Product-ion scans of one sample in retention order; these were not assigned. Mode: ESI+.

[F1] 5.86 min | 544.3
59.2, 40
61.7, 44
65.1, 47
65.1, 46
67.9, 51
70.8, 55
77.2, 40
78.3, 42
80.5, 41
81.5, 45
140.4, 43
184.2, 45
211.8, 349
211.8, 1000
303.5, 100
415.4, 49
544.3, 51
544.4, 387

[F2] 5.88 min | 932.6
65.7, 34
74.6, 40
87.8, 37
108.4, 36
146.7, 36
157.2, 34
175.5, 40
184.1, 128
212.0, 1000
329.2, 37
487.2, 40
540.8, 122
566.0, 37
638.7, 133
701.1, 40
785.8, 38
891.0, 38
912.8, 48

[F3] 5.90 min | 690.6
53.8, 41
59.4, 40
63.0, 41
65.6, 40
78.3, 41
85.4, 43
113.4, 41
121.8, 40
129.4, 41
212.0, 1000
251.6, 41
303.5, 129
331.9, 43
357.5, 40
444.3, 46
456.6, 45
674.6, 49
690.4, 144

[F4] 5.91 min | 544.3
57.9, 54
57.9, 57
62.5, 58
70.8, 65
74.0, 67
81.6, 56
104.1, 71
109.7, 66
118.0, 61
211.8, 1000
211.8, 667
251.6, 66
303.5, 125
439.2, 56
490.9, 57
535.7, 65
544.4, 90
544.4, 513

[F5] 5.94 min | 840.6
60.6, 56
65.7, 49
71.4, 46
74.6, 45
77.9, 48
84.7, 52
108.9, 50
134.6, 46
180.4, 49
190.2, 48
212.0, 396
212.0, 1000
219.8, 49
289.8, 48
445.0, 54
546.8, 216
636.0, 57
689.1, 59

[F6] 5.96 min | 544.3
63.0, 38
68.4, 37
68.5, 45
71.4, 37
77.0, 37
96.7, 41
127.0, 39
129.9, 41
161.5, 40
183.4, 39
211.9, 75
212.0, 1000
214.8, 37
250.9, 41
287.5, 37
303.5, 147
544.4, 177
544.4, 212

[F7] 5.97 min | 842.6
63.5, 54
71.5, 55
72.8, 57
131.8, 59
184.1, 372
211.9, 286
211.9, 341
212.0, 303
212.0, 259
212.0, 1000
212.0, 431
264.3, 56
303.5, 234
352.9, 55
491.9, 55
507.8, 53
701.7, 55
834.5, 53

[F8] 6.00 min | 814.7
63.2, 40
65.0, 36
92.6, 43
112.8, 39
116.2, 41
127.7, 34
169.1, 40
211.7, 252
211.7, 1000
224.7, 44
231.7, 41
303.5, 195
347.0, 40
448.9, 42
461.0, 43
508.0, 40
620.7, 55
784.6, 43

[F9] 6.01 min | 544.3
62.3, 35
67.5, 31
70.8, 45
70.9, 39
73.8, 41
76.9, 35
83.6, 34
110.2, 32
127.7, 32
176.9, 38
211.8, 1000
225.6, 38
247.6, 37
544.4, 149

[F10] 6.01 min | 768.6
84.7, 39
127.7, 44
138.7, 45
145.3, 39
156.8, 39
211.9, 42
211.9, 183
212.0, 178
212.0, 1000
212.0, 214
212.5, 45
219.1, 45
224.3, 40
233.2, 39
303.5, 94
327.5, 51
376.8, 424
474.8, 295

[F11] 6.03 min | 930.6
65.6, 36
68.5, 37
74.6, 37
78.1, 41
82.9, 36
106.5, 37
127.3, 43
134.8, 35
150.6, 38
184.1, 211
196.7, 40
201.8, 41
211.9, 47
211.9, 50
212.0, 1000
303.5, 153
379.2, 38
531.6, 39

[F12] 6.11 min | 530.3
60.4, 39
60.5, 51
60.5, 44
65.4, 39
67.0, 39
71.1, 43
73.0, 148
81.2, 43
113.2, 39
125.9, 40
133.1, 91
177.1, 74
212.0, 1000
291.2, 54
359.2, 228
471.9, 44
485.3, 150
530.4, 234

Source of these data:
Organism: Saccharomyces cerevisiae
Instrument: Q Exactive
Run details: material: yeast lipid extract spiked with target lipid standards; method: LC-MS PRM, Q Exactive HF, C18 reverse phase
Dataset: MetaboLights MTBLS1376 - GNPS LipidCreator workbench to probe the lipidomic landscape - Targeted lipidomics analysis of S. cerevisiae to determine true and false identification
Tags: GNPS Metabolomics MetaboLights
